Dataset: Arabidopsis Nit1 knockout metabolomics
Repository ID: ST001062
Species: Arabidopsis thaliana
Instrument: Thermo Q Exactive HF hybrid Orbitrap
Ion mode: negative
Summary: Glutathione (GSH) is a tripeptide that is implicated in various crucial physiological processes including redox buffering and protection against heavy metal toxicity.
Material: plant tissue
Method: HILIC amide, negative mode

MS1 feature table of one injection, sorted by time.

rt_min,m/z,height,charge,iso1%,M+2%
1.16,154.9976,1.1e6,1,7,-
1.16,89.0231,1.0e6,1,4,1
1.16,75.0074,9.2e5,-,-,-
1.16,71.0125,3.9e5,-,-,-
1.16,219.0143,3.6e5,-,-,-
1.16,182.0087,3.6e5,-,-,-
1.16,111.0076,3.3e5,-,-,-
1.16,88.9867,2.8e5,-,-,-
1.16,94.0286,2.5e5,-,-,-
1.16,149.9679,2.5e5,-,-,-
1.16,251.0409,2.3e5,-,-,-
1.16,134.8639,2.1e5,-,-,-
1.17,195.8103,1.1e6,1,2,-
1.17,586.1574,3.9e5,1,33,-
1.17,540.1515,3.8e5,1,30,-
1.17,132.8667,2.7e5,-,-,-
1.17,603.1477,2.4e5,-,-,-
1.18,177.9904,1.3e6,-,-,-
1.18,576.1285,5.7e5,1,26,33
1.18,179.9875,4.6e5,-,-,-
1.18,68.0128,4.6e5,-,-,-
1.18,540.2277,3.1e5,1,27,-
1.18,205.0097,2.7e5,-,-,-
1.18,385.1297,2.1e5,-,-,-
1.19,108.0191,1.1e6,-,-,-
1.19,208.9692,4.6e5,-,-,-
1.19,419.0670,3.5e5,-,-,-
1.19,155.8732,2.9e5,-,-,-
1.19,127.0025,2.8e5,-,-,-
1.20,411.0571,2.6e6,1,17,4
1.20,167.0341,2.2e6,1,9,-
1.20,208.8497,8.5e5,-,-,-
1.20,206.8518,6.4e5,-,-,-
1.20,160.8410,5.9e5,-,-,-
1.20,162.8381,5.3e5,-,-,-
1.20,187.8603,3.9e5,-,-,-
1.20,130.9975,3.4e5,-,-,-
1.20,183.8476,2.1e5,-,-,-
1.20,370.0699,1.2e6,1,17,29
1.20,397.0890,7.1e5,1,19,-
1.20,151.0390,4.7e5,-,-,-
1.20,112.0392,2.7e5,-,-,-
1.21,101.9325,3.0e5,-,-,-
1.22,299.8753,2.6e6,-,-,-
1.22,100.9324,2.4e6,-,-,-
1.22,316.7391,1.7e6,-,-,-
1.22,334.0934,1.4e6,1,15,-
1.22,226.8300,1.1e6,-,-,-
1.22,380.7142,9.9e5,-,-,-
1.22,344.7134,9.9e5,-,-,-
1.22,318.7374,6.6e5,-,-,-
1.22,381.9432,5.6e5,-,-,-
1.22,296.9532,5.2e5,-,-,-
1.22,380.0989,4.6e5,1,17,-
1.22,216.0146,3.9e5,-,-,-
1.22,274.0723,3.2e5,-,-,-
1.22,158.0272,2.8e5,-,-,-
1.22,245.8041,2.5e5,-,-,-
1.22,242.0824,2.3e5,-,-,-
1.22,241.0745,2.0e5,-,-,-
1.23,252.7776,5.8e5,-,-,-
1.23,254.7747,3.1e5,-,-,-
1.23,287.7467,2.9e5,-,-,-
1.23,379.6825,2.8e5,-,-,-
1.23,253.8095,2.8e5,-,-,-
1.23,347.7580,2.7e5,-,-,-
1.23,183.0117,2.4e5,-,-,-
1.23,279.7967,2.4e5,-,-,-
1.23,163.8964,2.2e5,-,-,-
1.23,104.0341,2.1e5,-,-,-
1.23,318.9322,2.0e5,-,-,-
1.23,196.9756,1.6e6,-,-,-
1.23,187.0506,8.2e5,1,8,-
1.23,213.9634,8.1e5,-,-,-
1.23,115.9195,7.5e5,-,-,-
1.23,169.0399,4.6e5,1,12,-
1.23,330.0620,3.3e5,1,11,-
1.23,119.9063,2.7e5,-,-,-
1.23,77.7918,2.6e5,-,-,-
1.23,289.7438,2.2e5,-,-,-
1.24,167.0375,1.3e6,-,-,-
1.24,293.0702,1.2e6,-,-,-
1.24,257.8191,6.9e5,-,-,-
1.24,162.8382,6.7e5,-,-,-
1.24,255.8221,5.9e5,-,-,-
1.24,171.0654,3.9e5,-,-,-
1.24,187.8603,3.8e5,-,-,-
1.24,224.8031,3.6e5,-,-,-
1.24,226.8009,2.7e5,-,-,-
1.24,189.8574,2.5e5,-,-,-
1.24,164.8352,2.2e5,-,-,-
1.25,101.0232,3.6e6,1,5,-
1.25,91.0024,1.7e6,-,-,-
1.25,315.0294,3.3e5,-,-,-
1.25,153.8676,2.6e5,-,-,-
1.25,395.0654,2.3e5,-,-,-
1.26,197.8074,1.1e6,-,-,-
1.26,314.0132,9.5e5,-,-,-
1.26,195.8103,8.2e5,-,-,-
1.26,134.8935,6.2e5,-,-,-
1.26,199.8044,5.3e5,-,-,-
1.26,240.9964,4.5e5,-,-,-
1.26,624.1344,4.1e5,-,-,-
1.26,114.9886,2.8e5,-,-,-
1.26,136.8906,2.1e5,-,-,-
1.26,215.0193,3.0e6,1,8,-
1.26,185.0349,1.5e6,-,-,-
1.26,510.1408,1.2e6,1,24,8
1.26,693.2599,1.2e6,-,-,-
1.26,261.0253,1.2e6,-,-,-
1.26,508.9951,1.1e6,1,20,-
1.26,187.0241,7.0e5,-,-,-
1.26,127.0390,4.3e5,-,-,-
1.26,289.0201,3.7e5,-,-,-
1.26,819.5283,3.5e5,1,52,-
1.26,707.2759,2.8e5,-,-,-
1.26,450.1196,2.2e5,-,-,-
1.26,96.0078,2.0e5,-,-,-
1.27,287.0021,3.1e6,1,6,-
1.27,115.0389,3.8e5,-,-,-
1.28,763.1741,3.0e6,1,36,11
1.28,337.0931,2.1e6,1,18,-
1.28,428.0917,1.7e6,1,24,-
1.28,556.1464,1.6e6,1,34,7
1.28,126.9039,1.2e6,-,-,-
1.28,281.0666,1.1e6,-,-,-
1.28,111.0075,1.0e6,-,-,-
1.28,95.2704,7.7e5,-,-,-
1.28,679.2438,5.7e5,1,37,-
1.28,198.0402,5.0e5,-,-,-
1.28,95.2723,3.9e5,-,-,-
1.28,573.1372,2.8e5,-,-,-
1.28,319.0825,2.3e5,-,-,-
1.29,173.0083,2.7e6,1,5,-
1.29,236.0046,2.4e6,-,-,-
1.29,791.4969,2.2e6,1,43,15
1.29,99.0075,2.2e6,-,-,-
1.29,163.0391,1.4e6,1,8,-
1.29,85.0282,1.0e6,-,-,-
1.29,71.0125,7.3e5,-,-,-
1.29,240.0004,7.1e5,-,-,-
1.29,347.0260,7.0e5,-,-,-
1.29,546.1176,6.0e5,1,31,28
1.29,190.0503,6.0e5,-,-,-
1.29,132.8667,4.3e5,-,-,-
1.29,277.0718,4.3e5,-,-,-
1.29,157.0131,3.2e5,-,-,-
1.29,300.9219,2.9e5,-,-,-
1.29,141.0183,2.8e5,-,-,-
1.29,147.0289,2.5e5,-,-,-
1.29,233.0816,2.4e5,-,-,-
1.29,275.0412,2.4e5,-,-,-
1.29,83.0125,2.1e5,-,-,-
1.29,175.0240,3.1e6,1,6,-
1.29,334.0934,1.3e6,1,17,-
1.29,229.0351,1.1e6,-,-,-
1.29,380.0990,7.8e5,-,-,-
1.29,122.0348,7.1e5,-,-,-
1.29,125.9947,2.7e5,-,-,-
1.29,185.0084,2.6e5,-,-,-
1.29,169.0134,2.0e5,-,-,-
1.30,100.9324,1.8e6,-,-,-
1.30,115.0025,8.8e5,-,-,-
1.30,174.0161,7.9e5,-,-,-
1.30,359.0888,7.4e5,-,-,-
1.30,113.0232,7.4e5,-,-,-
1.30,131.0339,3.2e5,-,-,-
1.30,196.9754,2.9e5,-,-,-
1.30,265.0122,2.9e5,-,-,-
1.31,157.0497,1.8e6,-,-,-
1.31,325.0786,1.7e6,1,12,-
1.31,395.0652,1.0e6,-,-,-
1.31,586.1574,5.5e5,-,-,-
1.31,189.0662,5.0e5,-,-,-
1.31,422.0846,4.7e5,-,-,-
1.31,236.0959,4.1e5,-,-,-
1.31,397.0622,3.5e5,-,-,-
1.31,149.0234,3.2e5,-,-,-
1.31,113.0596,2.9e5,-,-,-
1.31,131.0702,2.5e5,-,-,-
1.31,234.0989,2.3e5,-,-,-
1.32,128.9818,1.4e6,1,7,-
1.32,138.0267,1.4e6,-,-,-
1.32,228.1602,6.0e5,-,-,-
1.33,519.1147,2.4e6,1,26,-
1.33,126.9517,4.0e5,-,-,-
1.33,237.0402,3.4e5,-,-,-
1.33,201.1127,2.7e5,-,-,-
1.33,363.0723,3.5e6,1,21,-
1.33,225.1129,1.4e6,1,11,-
1.33,440.0658,9.9e5,-,-,-
1.33,144.9224,8.0e5,-,-,-
1.33,379.0673,7.9e5,1,17,-
1.33,572.1416,6.8e5,-,-,-
1.33,132.8667,6.5e5,-,-,-
1.33,235.0544,5.8e5,-,-,-
1.33,538.1569,2.7e5,-,-,-
1.34,128.0342,2.4e6,-,-,-
1.34,205.0436,2.3e6,1,9,-
1.34,112.9844,2.1e6,-,-,-
1.34,547.1099,1.5e6,1,24,-
1.34,216.0145,1.1e6,1,11,-
1.34,171.0555,9.8e5,-,-,-
1.34,95.2704,7.6e5,-,-,-
1.34,448.0864,7.1e5,-,-,-
1.34,359.0888,6.6e5,-,-,-
1.34,395.0651,6.4e5,-,-,-
1.34,189.0034,6.2e5,-,-,-
1.34,121.0283,6.2e5,-,-,-
1.34,106.7718,6.1e5,-,-,-
1.34,144.0444,5.4e5,-,-,-
1.34,134.8640,4.6e5,-,-,-
1.34,104.2646,4.3e5,-,-,-
1.34,95.2724,3.8e5,-,-,-
1.34,449.0705,3.2e5,-,-,-
1.34,106.7741,3.2e5,-,-,-
1.34,422.0843,3.2e5,-,-,-
1.34,466.0991,2.8e5,-,-,-
1.34,104.2669,2.3e5,-,-,-
1.35,370.0701,3.2e6,1,19,29
1.35,187.0969,2.2e6,-,-,-
1.35,397.0891,2.1e6,-,-,-
1.35,315.0294,1.6e6,1,20,-
1.35,142.0499,1.1e6,-,-,-
1.35,113.9946,1.0e6,-,-,-
1.35,221.0275,9.3e5,-,-,-
1.35,243.0538,7.2e5,-,-,-
1.35,198.0555,6.5e5,-,-,-
1.35,316.0827,5.3e5,-,-,-
1.35,258.0772,2.6e5,-,-,-
1.35,125.0233,2.2e5,-,-,-
1.36,242.0821,2.6e6,1,16,-
1.36,112.9844,2.2e6,-,-,-
1.36,479.1463,9.3e5,-,-,-
1.36,279.0909,9.2e5,-,-,-
1.36,159.0654,7.8e5,-,-,-
1.36,509.1570,6.2e5,-,-,-
1.36,182.0452,4.9e5,-,-,-
1.36,319.0855,4.2e5,-,-,-
1.36,96.9588,3.9e5,-,-,-
1.36,255.9857,3.9e5,-,-,-
1.36,257.0303,3.2e5,-,-,-
1.36,230.0821,3.1e5,-,-,-
1.36,360.0933,3.0e5,-,-,-
1.36,186.1129,3.4e6,1,13,-
1.36,413.0396,2.8e6,1,15,30
1.36,343.0783,2.6e6,-,-,-
1.36,145.0132,1.9e6,-,-,-
1.36,314.0131,1.5e6,-,-,-
1.36,207.0116,1.5e6,-,-,-
1.36,185.0271,9.9e5,-,-,-
1.36,154.9976,9.6e5,-,-,-
1.36,277.0202,9.3e5,-,-,-
1.36,329.0782,8.2e5,-,-,-
1.36,89.0231,6.7e5,-,-,-
1.36,220.0612,5.0e5,-,-,-
1.36,267.0912,3.6e5,-,-,-
1.36,281.1067,3.5e5,-,-,-
1.36,84.0078,2.8e5,-,-,-
1.36,156.0293,2.7e5,-,-,-
1.36,182.0087,2.2e5,-,-,-
1.37,480.1152,2.7e6,-,-,-
1.37,505.1107,2.2e6,-,-,-
1.37,286.0721,1.5e6,-,-,-
1.37,216.0662,1.5e6,1,12,-
1.37,111.0076,1.4e6,-,-,-
1.37,147.0475,1.4e6,-,-,-
1.37,231.0144,1.4e6,-,-,-
1.37,365.0546,1.3e6,1,15,-
1.37,142.9976,1.2e6,-,-,-
1.37,200.0711,9.8e5,1,13,-
1.37,204.0660,9.4e5,-,-,-
1.37,478.0994,9.3e5,-,-,-
1.37,325.0787,9.3e5,-,-,-
1.37,87.0075,9.2e5,-,-,-
1.37,112.9868,9.1e5,-,-,-
1.37,186.0553,8.8e5,-,-,-
1.37,71.0125,8.3e5,-,-,-
1.37,174.0162,7.5e5,-,-,-
1.37,139.0026,7.3e5,-,-,-
1.37,142.0651,6.2e5,-,-,-
1.37,246.0255,6.2e5,-,-,-
1.37,320.0777,6.0e5,-,-,-
1.37,87.5217,5.9e5,-,-,-
1.37,449.1351,5.9e5,1,29,-
1.37,260.0928,5.9e5,1,21,-
1.37,203.0191,5.9e5,-,-,-
1.37,83.0125,4.8e5,-,-,-
1.37,127.0025,4.7e5,-,-,-
1.37,188.0711,4.4e5,-,-,-
1.37,185.0084,3.6e5,-,-,-
1.37,202.0503,3.4e5,-,-,-
1.37,76.0203,3.2e5,-,-,-
1.37,174.0553,3.1e5,-,-,-
1.37,141.0182,3.0e5,-,-,-
1.37,256.0616,2.9e5,-,-,-
1.37,302.0669,2.6e5,-,-,-
1.37,127.9978,2.3e5,-,-,-
1.37,392.0736,1.1e6,-,-,-
1.37,95.0238,1.1e6,-,-,-
1.37,146.0600,9.3e5,-,-,-
1.37,419.0756,6.7e5,-,-,-
1.37,363.0658,5.4e5,-,-,-
1.37,389.1249,4.8e5,-,-,-
1.37,172.0972,4.4e5,-,-,-
1.37,383.0981,3.5e5,-,-,-
1.37,419.1356,3.1e5,-,-,-
1.37,447.1413,3.0e5,-,-,-
1.37,281.1396,2.8e5,-,-,-
1.38,397.0892,3.2e6,1,16,5
1.38,245.0302,2.3e6,1,9,-
1.38,370.0700,2.0e6,-,-,-
1.38,132.8667,8.5e5,-,-,-
1.38,308.0261,7.0e5,-,-,-
1.38,335.0970,6.6e5,-,-,-
1.38,307.0462,4.3e5,-,-,-
1.38,187.8603,4.2e5,-,-,-
1.38,349.0566,3.3e5,-,-,-
1.38,281.0071,3.2e5,-,-,-
1.38,328.9919,2.6e5,-,-,-
1.38,259.0463,2.4e5,-,-,-
1.38,189.8574,2.4e5,-,-,-
1.39,205.0349,3.3e6,1,8,1
1.39,146.9376,3.1e5,-,-,-
1.39,190.9278,2.9e5,-,-,-
1.40,91.0024,1.7e6,-,-,-
1.40,654.1688,3.8e5,1,25,-
1.40,65.6862,3.0e5,-,-,-
1.42,741.4729,1.8e6,1,41,-
1.42,129.0182,1.8e6,1,6,-
1.42,418.0994,1.4e6,1,18,3
1.42,295.0823,1.2e6,1,15,2
1.42,401.1090,1.0e6,1,19,3
1.42,391.0803,9.0e5,1,16,29
1.42,743.4878,8.8e5,1,41,-
1.42,355.1037,5.4e5,1,20,-
1.42,439.0650,5.1e5,1,18,33
1.42,745.5034,4.5e5,1,40,-
1.42,251.0925,4.0e5,1,13,-
1.42,98.0234,2.6e5,-,-,-
1.42,226.9961,2.2e5,-,-,-
1.43,383.0734,4.3e5,1,19,-
1.43,366.0831,2.8e5,-,-,-
1.44,231.0144,2.4e6,1,10,2
1.44,203.0192,1.2e6,1,9,-
1.44,98.0235,9.3e5,-,-,-
1.44,352.0861,2.8e5,1,20,-
1.44,294.0105,2.2e5,-,-,-
1.45,165.0219,4.5e5,1,7,-
1.45,356.0545,3.6e5,1,20,32
1.45,266.9914,3.4e5,1,11,32
1.45,61.9870,3.6e6,-,-,-
1.45,142.9975,2.3e6,1,6,-
1.45,173.0083,2.2e6,1,6,2
1.45,231.9314,7.2e5,-,-,-
1.45,277.1228,6.7e5,1,11,-
1.45,99.0075,6.5e5,-,-,-
1.46,239.0308,1.7e6,1,10,-
1.46,219.0772,3.8e5,1,12,-
1.46,313.0997,3.5e5,1,12,36
1.46,251.9916,2.9e5,-,-,-
1.46,340.1185,2.8e5,1,15,-
1.47,205.0614,3.4e6,1,10,1
1.47,61.9870,3.1e6,-,-,-
1.47,116.9273,6.3e5,-,-,-
1.47,398.0917,5.1e5,1,21,-
1.47,302.0267,3.7e5,1,12,-
1.47,361.0845,2.3e5,-,-,-
1.48,100.9324,2.5e6,-,-,-
1.48,144.9224,7.2e5,-,-,-
1.48,115.9195,6.3e5,-,-,-
1.48,160.8410,2.8e5,-,-,-
1.48,101.9325,2.8e5,1,4,-
1.48,322.9925,2.5e5,-,-,-
1.48,434.0684,2.2e5,1,18,35
1.49,189.0663,2.9e6,1,10,-
1.49,236.0046,3.6e5,-,-,-
1.49,134.8935,2.9e5,-,-,-
1.49,116.9275,5.4e5,-,-,-
1.49,256.9893,4.7e5,-,-,-
1.49,162.8382,2.6e5,-,-,-
1.50,117.0545,1.3e6,1,5,-
1.50,155.0340,9.2e5,1,7,-
1.50,144.9224,6.7e5,-,-,-
1.50,138.0550,3.8e5,1,8,-
1.50,111.0440,3.4e5,-,-,-
1.51,157.0497,6.7e5,1,7,-
1.51,208.9854,6.7e5,-,-,-
1.53,178.0358,1.3e6,1,7,9
1.54,205.0358,1.1e6,1,9,-
1.54,173.0811,2.4e5,-,-,-
1.54,144.0444,1.0e6,-,-,-
1.55,84.9499,2.3e6,-,-,-
1.55,137.0233,2.2e6,1,8,-
1.55,99.0439,3.4e5,-,-,-
1.55,143.0339,2.4e5,-,-,-
1.56,191.0013,1.4e6,1,7,5
1.56,173.0196,5.9e5,1,6,-
1.57,145.0496,2.9e6,1,7,-
1.57,117.0181,3.3e5,-,-,-
